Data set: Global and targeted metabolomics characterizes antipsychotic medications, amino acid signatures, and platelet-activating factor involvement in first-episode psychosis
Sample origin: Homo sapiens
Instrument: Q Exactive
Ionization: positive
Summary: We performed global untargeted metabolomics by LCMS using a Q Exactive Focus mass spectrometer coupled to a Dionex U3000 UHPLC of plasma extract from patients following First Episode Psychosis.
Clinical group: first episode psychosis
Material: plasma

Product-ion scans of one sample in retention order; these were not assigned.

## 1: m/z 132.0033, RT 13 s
55.9347 = 799, 56.9650 = 65, 71.9294 = 253, 72.9371 = 1000, 86.0964 = 88, 88.0213 = 179, 90.9033 = 84, 90.9478 = 743, 97.0076 = 761, 99.0033 = 279, 107.9501 = 74, 108.9582 = 187, 113.9638 = 192, 122.0192 = 472, 125.9611 = 183

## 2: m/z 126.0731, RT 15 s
56.9651 = 1000, 71.9519 = 113, 84.9596 = 791, 93.0367 = 92, 102.9702 = 280, 120.9809 = 150

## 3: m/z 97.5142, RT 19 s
53.9395 = 32, 55.9347 = 922, 56.9425 = 61, 56.9651 = 1000, 71.9403 = 54, 72.9372 = 731, 84.0441 = 37, 90.9477 = 415

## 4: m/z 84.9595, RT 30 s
50.0264 = 23, 54.0180 = 23, 56.0499 = 31, 56.9651 = 1000, 70.9251 = 27, 71.9520 = 151, 84.9597 = 244

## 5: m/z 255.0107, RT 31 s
51.0233 = 134, 53.0390 = 29, 55.9348 = 60, 56.9651 = 1000, 57.0703 = 28, 73.9915 = 135, 95.0491 = 36, 158.0270 = 32, 214.0874 = 33, 231.9948 = 328, 250.0059 = 470, 251.0102 = 33, 252.2308 = 27, 255.0092 = 37

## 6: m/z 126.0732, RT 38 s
56.9651 = 1000, 71.9519 = 124, 84.9596 = 735, 93.0366 = 97, 102.9702 = 297, 120.9808 = 167

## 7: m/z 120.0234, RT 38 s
56.9650 = 177, 58.0653 = 39, 68.8939 = 39, 91.0541 = 89, 97.0076 = 1000, 115.9701 = 49, 120.0236 = 336

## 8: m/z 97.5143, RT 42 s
53.9395 = 48, 55.9347 = 1000, 56.9425 = 77, 56.9651 = 921, 71.9295 = 33, 72.9372 = 738, 87.0039 = 89, 90.9476 = 470

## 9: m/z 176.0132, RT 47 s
50.0155 = 49, 51.0232 = 26, 53.0025 = 116, 55.0183 = 24, 55.9347 = 310, 56.9651 = 1000, 57.0702 = 672, 72.9373 = 32, 73.9913 = 102, 74.9754 = 36, 95.0490 = 27, 97.0077 = 278, 106.0719 = 22, 106.9921 = 25, 125.0026 = 108, 136.0736 = 26

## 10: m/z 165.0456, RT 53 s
51.0233 = 38, 53.0026 = 73, 53.0388 = 49, 55.9347 = 40, 56.9651 = 1000, 57.0702 = 496, 63.9423 = 57, 65.9392 = 61, 73.9913 = 62, 74.9756 = 68, 116.9663 = 83, 118.9628 = 194, 119.1068 = 39, 119.9505 = 48, 141.9787 = 93

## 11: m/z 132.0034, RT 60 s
55.9347 = 748, 56.0499 = 36, 56.9651 = 67, 59.0586 = 34, 62.9292 = 49, 71.9294 = 279, 72.9371 = 1000, 78.9968 = 44, 86.0963 = 82, 88.0216 = 85, 90.9032 = 64, 90.9476 = 599, 97.0076 = 806, 99.0032 = 336, 107.9504 = 80, 108.9583 = 217, 113.9636 = 196, 122.0190 = 489, 125.9612 = 83

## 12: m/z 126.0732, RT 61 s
56.9651 = 1000, 71.9519 = 117, 84.9596 = 758, 93.0366 = 81, 102.9702 = 285, 120.9808 = 195

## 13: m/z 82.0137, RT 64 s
56.9651 = 1000, 58.9980 = 209, 60.9579 = 27, 71.0291 = 322, 77.0083 = 184, 80.0344 = 139

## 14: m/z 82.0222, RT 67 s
56.9651 = 1000, 58.9980 = 215, 67.0566 = 23, 71.0291 = 206, 77.0084 = 161, 80.0343 = 144

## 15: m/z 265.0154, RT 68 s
56.9650 = 487, 80.9478 = 1000, 82.9447 = 619, 84.9596 = 159, 91.9229 = 55, 102.9704 = 80, 110.9129 = 38, 198.2095 = 40, 207.0496 = 45, 218.9833 = 208, 242.9070 = 59

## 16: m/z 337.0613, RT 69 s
62.9819 = 66, 72.0807 = 13, 72.1028 = 11, 80.9477 = 79, 82.9449 = 14, 91.9248 = 14, 132.0030 = 151, 138.0527 = 47, 146.0188 = 45, 164.0288 = 18, 175.0452 = 69, 178.0087 = 13, 189.0606 = 14, 203.0767 = 41, 204.0244 = 60, 233.0507 = 14, 261.0443 = 13, 279.0557 = 65, 316.8459 = 12, 337.0616 = 1000

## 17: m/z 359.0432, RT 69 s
53.0824 = 8, 62.9819 = 177, 91.0553 = 8, 96.9218 = 74, 132.0028 = 72, 134.0192 = 14, 138.0524 = 15, 140.0565 = 10, 146.0190 = 41, 160.0345 = 11, 189.0606 = 13, 199.9899 = 106, 204.0242 = 62, 232.8962 = 14, 243.0292 = 11, 255.0328 = 37, 257.0490 = 13, 269.0483 = 229, 287.0596 = 20, 301.0381 = 51, 359.0433 = 1000

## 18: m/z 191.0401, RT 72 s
61.9902 = 10, 62.9819 = 52, 88.9942 = 12, 91.9233 = 16, 109.8801 = 11, 122.9245 = 29, 130.8556 = 10, 134.0189 = 20, 165.9270 = 14, 173.0304 = 103, 191.0402 = 1000

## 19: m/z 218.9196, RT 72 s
76.8798 = 28, 80.9479 = 53, 82.9448 = 1000, 90.9766 = 288, 97.0373 = 28, 105.0850 = 30, 120.9049 = 28, 159.0501 = 34

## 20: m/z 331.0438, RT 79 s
56.9650 = 1000, 71.9518 = 24, 142.0177 = 23, 199.0756 = 30, 243.0655 = 67, 287.0551 = 95, 305.0643 = 69

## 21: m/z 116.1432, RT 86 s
53.0025 = 38, 56.9651 = 103, 70.0651 = 1000, 71.0684 = 32, 74.9309 = 96, 93.0365 = 21, 116.1431 = 152

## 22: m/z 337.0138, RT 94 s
56.0500 = 56, 61.9507 = 41, 63.9425 = 688, 64.9421 = 43, 80.9450 = 450, 86.0881 = 42, 90.9703 = 37, 116.9662 = 1000, 131.1298 = 47, 141.9980 = 224, 156.0139 = 69, 197.0765 = 255, 215.0869 = 289, 241.2765 = 55, 262.7552 = 45, 265.2791 = 45, 267.0450 = 204, 293.0237 = 90, 311.0354 = 298

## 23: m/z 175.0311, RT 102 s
55.9347 = 69, 56.9650 = 1000, 57.0701 = 24, 58.0653 = 35, 60.0560 = 27, 70.0651 = 83, 71.9519 = 22, 84.9597 = 186, 91.9230 = 21, 97.0076 = 174, 100.9912 = 67, 102.9703 = 69, 103.0215 = 23, 119.0015 = 66, 125.0023 = 61, 133.0070 = 22, 146.9964 = 23, 153.0138 = 36, 165.0068 = 94, 175.0303 = 22

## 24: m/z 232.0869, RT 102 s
50.0533 = 83, 56.9651 = 1000, 91.9100 = 80, 169.0605 = 112, 232.0874 = 354

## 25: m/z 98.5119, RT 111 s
55.9347 = 704, 56.9650 = 1000, 72.9372 = 708, 87.0036 = 137, 90.9475 = 193

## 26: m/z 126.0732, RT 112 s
56.9651 = 1000, 71.9519 = 110, 84.9596 = 733, 93.0366 = 145, 102.9702 = 278, 120.9807 = 179

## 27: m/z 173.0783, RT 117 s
55.9347 = 103, 56.9651 = 473, 57.0702 = 158, 67.9351 = 75, 90.9034 = 87, 97.0074 = 95, 131.0947 = 63, 146.0972 = 69, 149.9404 = 87, 173.0785 = 1000

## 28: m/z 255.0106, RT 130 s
51.0233 = 49, 52.0268 = 22, 53.0390 = 29, 56.9651 = 1000, 64.0165 = 26, 69.9273 = 32, 73.9912 = 55, 74.9753 = 31, 83.0009 = 29, 95.0493 = 62, 97.0085 = 33, 120.8762 = 30, 158.0266 = 37, 181.1438 = 33, 214.0902 = 37, 230.9932 = 71, 231.9952 = 345, 250.0056 = 422

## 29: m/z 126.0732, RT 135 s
56.9651 = 1000, 71.9519 = 99, 84.9596 = 827, 93.0366 = 167, 102.9702 = 293, 120.9807 = 172

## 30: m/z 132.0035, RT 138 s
55.9346 = 90, 56.9651 = 29, 69.0700 = 39, 71.9292 = 32, 72.9371 = 132, 86.0964 = 1000, 87.0998 = 43, 90.9476 = 90, 97.0076 = 142, 99.0032 = 59, 113.9636 = 29, 122.0193 = 74, 125.9611 = 30

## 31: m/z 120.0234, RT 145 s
56.9651 = 262, 78.9967 = 88, 89.9397 = 49, 97.0076 = 1000, 114.9712 = 47, 120.0233 = 425

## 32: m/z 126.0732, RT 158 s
56.9650 = 1000, 71.9519 = 119, 79.0209 = 21, 84.9596 = 734, 93.0365 = 164, 102.9702 = 283, 120.9807 = 190

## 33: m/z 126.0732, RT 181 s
56.9651 = 1000, 71.9520 = 111, 75.0261 = 22, 79.0211 = 22, 84.9597 = 779, 93.0366 = 180, 102.9702 = 285, 120.9808 = 158

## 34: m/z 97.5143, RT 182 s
54.9377 = 29, 55.9347 = 698, 56.9425 = 36, 56.9651 = 1000, 69.0338 = 37, 70.9420 = 52, 72.9372 = 699, 87.0044 = 41, 90.9477 = 292

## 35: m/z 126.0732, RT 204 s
56.9651 = 1000, 57.0338 = 23, 71.9518 = 117, 75.0261 = 33, 84.9596 = 750, 93.0366 = 236, 102.9702 = 293, 120.9807 = 158

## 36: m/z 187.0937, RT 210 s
50.0156 = 58, 53.0026 = 69, 55.9347 = 635, 56.9651 = 1000, 57.0701 = 632, 72.9371 = 271, 88.0215 = 123, 90.9474 = 61, 123.9457 = 79, 163.9387 = 63, 187.0938 = 674

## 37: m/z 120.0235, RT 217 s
56.9651 = 315, 58.0654 = 49, 78.9972 = 77, 91.0542 = 78, 97.0077 = 1000, 120.0235 = 446

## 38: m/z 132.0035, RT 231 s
55.9347 = 651, 56.9651 = 245, 71.9293 = 231, 72.9371 = 943, 78.9970 = 57, 86.0965 = 392, 86.9896 = 53, 88.0218 = 187, 90.9031 = 55, 90.9476 = 625, 91.9232 = 70, 97.0076 = 1000, 99.0032 = 473, 108.9584 = 197, 113.9637 = 191, 122.0191 = 470, 125.9609 = 79

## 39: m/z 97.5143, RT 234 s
55.9347 = 619, 56.9651 = 1000, 70.9422 = 23, 72.9371 = 464, 87.0041 = 61, 90.9477 = 263

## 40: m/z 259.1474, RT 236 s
56.9651 = 624, 60.9579 = 314, 63.9424 = 69, 97.0076 = 396, 116.9658 = 59, 120.9804 = 84, 124.0692 = 58, 175.8714 = 62, 194.9437 = 302, 218.1514 = 1000, 219.1544 = 106, 234.9513 = 324, 235.9507 = 134, 235.9869 = 108, 236.9489 = 103, 253.9994 = 130

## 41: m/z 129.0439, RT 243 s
53.0025 = 124, 55.0546 = 136, 55.9347 = 378, 56.9651 = 150, 57.0703 = 39, 60.9580 = 124, 70.0652 = 24, 73.9803 = 20, 83.0856 = 32, 84.0441 = 29, 88.9525 = 104, 91.9249 = 28, 97.0076 = 1000, 120.0234 = 44

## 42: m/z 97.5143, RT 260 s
55.9347 = 595, 56.9651 = 1000, 72.9372 = 477, 87.0039 = 94, 90.9478 = 240

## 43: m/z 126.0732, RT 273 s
56.9651 = 1000, 71.9519 = 124, 75.0261 = 34, 79.0209 = 22, 84.9596 = 855, 93.0367 = 324, 102.9702 = 306, 120.9807 = 148, 126.0733 = 27

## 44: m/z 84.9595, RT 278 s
56.9651 = 1000, 60.9497 = 36, 71.9519 = 180, 76.9227 = 38, 84.9596 = 312

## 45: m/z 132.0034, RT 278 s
55.0120 = 38, 55.9347 = 559, 56.9651 = 311, 71.9293 = 228, 72.9372 = 624, 78.9970 = 66, 85.0781 = 39, 86.0963 = 363, 88.0216 = 107, 90.9033 = 108, 90.9476 = 436, 91.9231 = 56, 93.0367 = 73, 97.0075 = 1000, 99.0032 = 284, 99.8945 = 45, 113.9639 = 53, 122.0193 = 466, 125.9608 = 86

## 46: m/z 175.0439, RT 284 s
51.0234 = 42, 53.0025 = 49, 55.9347 = 287, 56.9651 = 1000, 57.0702 = 73, 91.9224 = 70, 97.0077 = 362, 125.0024 = 180, 146.0409 = 73, 155.0475 = 45, 158.9659 = 45

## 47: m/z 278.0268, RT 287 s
56.9650 = 1000, 63.9654 = 27, 71.0873 = 33, 73.9914 = 47, 75.9724 = 30, 105.0440 = 32, 106.9475 = 36, 149.0218 = 44, 193.8100 = 42, 203.1157 = 37, 231.9940 = 463, 236.0716 = 228, 250.0058 = 451, 251.0112 = 38, 255.0120 = 64, 273.0222 = 45

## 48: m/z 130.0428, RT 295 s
53.0025 = 157, 55.0546 = 25, 55.9347 = 570, 56.9650 = 128, 57.0702 = 155, 60.9579 = 172, 69.0698 = 42, 71.9292 = 149, 72.9371 = 238, 74.0963 = 49, 87.0040 = 68, 88.9524 = 117, 90.9474 = 126, 97.0076 = 1000, 106.9632 = 37, 107.9501 = 29, 113.9637 = 179, 120.0234 = 116, 125.9609 = 111

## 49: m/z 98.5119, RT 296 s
55.9347 = 356, 56.9651 = 1000, 72.9372 = 259, 90.9480 = 104

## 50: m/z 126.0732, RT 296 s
56.9651 = 1000, 71.9519 = 121, 75.0262 = 48, 79.0209 = 50, 84.9596 = 864, 93.0366 = 374, 102.9702 = 270, 120.9808 = 127, 126.0735 = 33

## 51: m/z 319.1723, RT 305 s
56.9651 = 156, 160.8458 = 31, 170.8843 = 32, 174.2178 = 39, 231.9950 = 39, 250.0052 = 48, 300.3756 = 34, 319.1722 = 1000

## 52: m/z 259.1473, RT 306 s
51.0232 = 48, 53.0390 = 32, 54.0662 = 29, 56.9651 = 463, 60.9579 = 141, 67.9360 = 24, 95.0490 = 73, 97.0076 = 184, 120.9809 = 34, 194.9431 = 53, 197.1087 = 35, 218.1515 = 1000, 219.0475 = 75, 219.1546 = 53, 234.9515 = 122, 235.9521 = 54, 235.9878 = 46, 236.1613 = 38, 236.9474 = 48, 254.2040 = 36, 254.9586 = 39

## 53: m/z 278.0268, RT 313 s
56.9650 = 1000, 73.9913 = 56, 149.0230 = 35, 231.9944 = 387, 236.0719 = 175, 237.0753 = 48, 250.0056 = 506, 255.0108 = 80

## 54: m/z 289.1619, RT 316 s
57.0706 = 62, 64.0123 = 65, 75.0229 = 65, 86.0965 = 144, 90.9764 = 159, 154.0580 = 77, 220.9345 = 108, 289.1617 = 1000

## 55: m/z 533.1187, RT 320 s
50.9682 = 41, 62.9819 = 55, 118.9716 = 65, 132.8784 = 48, 268.8588 = 56, 349.1953 = 54, 364.7379 = 61, 465.1320 = 1000, 466.1345 = 103, 530.2899 = 57, 533.1209 = 264

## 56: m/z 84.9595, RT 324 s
53.9714 = 25, 56.9651 = 1000, 63.0447 = 29, 71.9518 = 125, 84.9595 = 195

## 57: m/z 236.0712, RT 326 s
55.9348 = 75, 56.0431 = 57, 56.9650 = 1000, 71.9292 = 72, 73.9914 = 124, 109.1017 = 63, 115.8568 = 66, 163.8759 = 75, 216.7902 = 80, 231.9956 = 350, 236.0715 = 280

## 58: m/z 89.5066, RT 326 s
55.9347 = 341, 56.9651 = 1000, 60.6138 = 25, 67.5099 = 34, 72.8663 = 22, 72.9372 = 278, 76.5150 = 24, 78.5955 = 21

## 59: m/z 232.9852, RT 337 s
56.9651 = 524, 84.9596 = 151, 125.9353 = 71, 153.0286 = 679, 232.9846 = 1000

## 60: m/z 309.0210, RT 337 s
56.9650 = 793, 119.9645 = 22, 130.9340 = 21, 147.0393 = 22, 165.9943 = 31, 181.0169 = 211, 183.0329 = 87, 184.0041 = 297, 199.0276 = 1000, 200.0308 = 55, 201.0437 = 148, 202.0145 = 39, 217.0387 = 234, 244.9783 = 54, 262.9892 = 502, 280.9997 = 647, 282.0041 = 26, 286.0058 = 179, 304.0165 = 148
